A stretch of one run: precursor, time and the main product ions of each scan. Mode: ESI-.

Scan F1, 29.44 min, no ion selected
(816.7000 999), (875.4000 873), (905.0000 872), (855.6000 871), (915.9000 871), (790.3000 871), (737.4000 870), (817.3000 870), (850.4000 870), (705.2000 870), (717.7000 870), (766.9000 870), (845.8000 870), (708.9000 869)

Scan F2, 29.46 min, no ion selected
(860.4000 999), (873.9000 999), (830.8000 998), (861.5000 998), (702.7000 997), (822.1000 997), (901.1000 996), (751.9000 995), (850.6000 994), (909.8000 994), (792.5000 993), (841.8000 993), (890.0000 993), (762.9000 993)

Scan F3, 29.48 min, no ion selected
(832.6000 999), (859.5000 854), (807.0000 848), (786.3000 846), (884.9000 846), (835.7000 845), (866.3000 845), (757.8000 843), (850.1000 842), (727.1000 842), (904.7000 841), (796.2000 840), (894.8000 839), (905.7000 837)

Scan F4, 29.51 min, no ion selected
(774.4000 999), (883.4000 882), (715.8000 880), (831.6000 880), (741.8000 879), (713.2000 878), (801.0000 876), (870.0000 876), (751.7000 875), (906.8000 875), (772.4000 875), (820.6000 875), (890.8000 875), (791.1000 874)

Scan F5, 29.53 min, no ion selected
(726.8000 999), (812.9000 994), (836.4000 989), (845.1000 986), (797.0000 986), (736.6000 985), (789.5000 985), (816.7000 985), (835.2000 985), (766.3000 985), (894.5000 985), (707.2000 984), (710.7000 984), (716.9000 984)

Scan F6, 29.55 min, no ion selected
(909.1000 999), (772.1000 998), (784.4000 998), (820.3000 998), (722.8000 998), (751.3000 998), (804.2000 994), (800.7000 993), (841.3000 993), (880.5000 993), (900.3000 993), (919.0000 992), (810.3000 991), (778.2000 990)

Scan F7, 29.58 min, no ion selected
(894.2000 999), (775.8000 995), (815.3000 993), (765.8000 992), (913.8000 991), (805.4000 990), (743.6000 989), (785.6000 989), (825.2000 989), (854.7000 988), (874.5000 988), (897.6000 988), (706.7000 987), (716.6000 987)

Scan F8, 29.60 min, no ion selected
(805.3000 999), (734.7000 861), (711.5000 859), (731.1000 857), (754.4000 857), (879.1000 857), (888.9000 857), (721.3000 857), (811.2000 857), (760.8000 856), (869.2000 856), (741.1000 856), (701.6000 855), (745.6000 855)

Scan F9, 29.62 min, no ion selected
(816.0000 999), (717.4000 997), (756.8000 997), (828.4000 997), (875.1000 997), (854.3000 996), (898.4000 995), (914.5000 995), (808.7000 994), (814.9000 994), (739.7000 993), (719.8000 993), (795.3000 993), (885.0000 993)

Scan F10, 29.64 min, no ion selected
(765.8000 999), (726.6000 585), (899.6000 575), (799.9000 573), (860.2000 572), (751.7000 570), (790.1000 570), (809.8000 570), (879.9000 570), (793.7000 569), (878.8000 569), (918.3000 569), (731.0000 568), (761.5000 568)

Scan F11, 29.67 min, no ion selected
(853.8000 999), (865.0000 975), (765.3000 972), (766.4000 972), (884.7000 970), (779.1000 970), (784.9000 969), (904.5000 969), (735.5000 968), (857.6000 968), (824.4000 968), (841.6000 967), (745.4000 966), (890.8000 966)

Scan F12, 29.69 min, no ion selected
(830.3000 999), (898.2000 994), (842.6000 994), (868.6000 993), (882.2000 991), (761.3000 990), (862.3000 990), (884.7000 990), (702.0000 989), (760.1000 989), (879.6000 989), (889.5000 989), (711.9000 988), (724.5000 988)

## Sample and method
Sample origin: Homo sapiens
Run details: material: mammary epithelial stem-like cells; method: NL87 scan; strain: hMEC FL2
Project: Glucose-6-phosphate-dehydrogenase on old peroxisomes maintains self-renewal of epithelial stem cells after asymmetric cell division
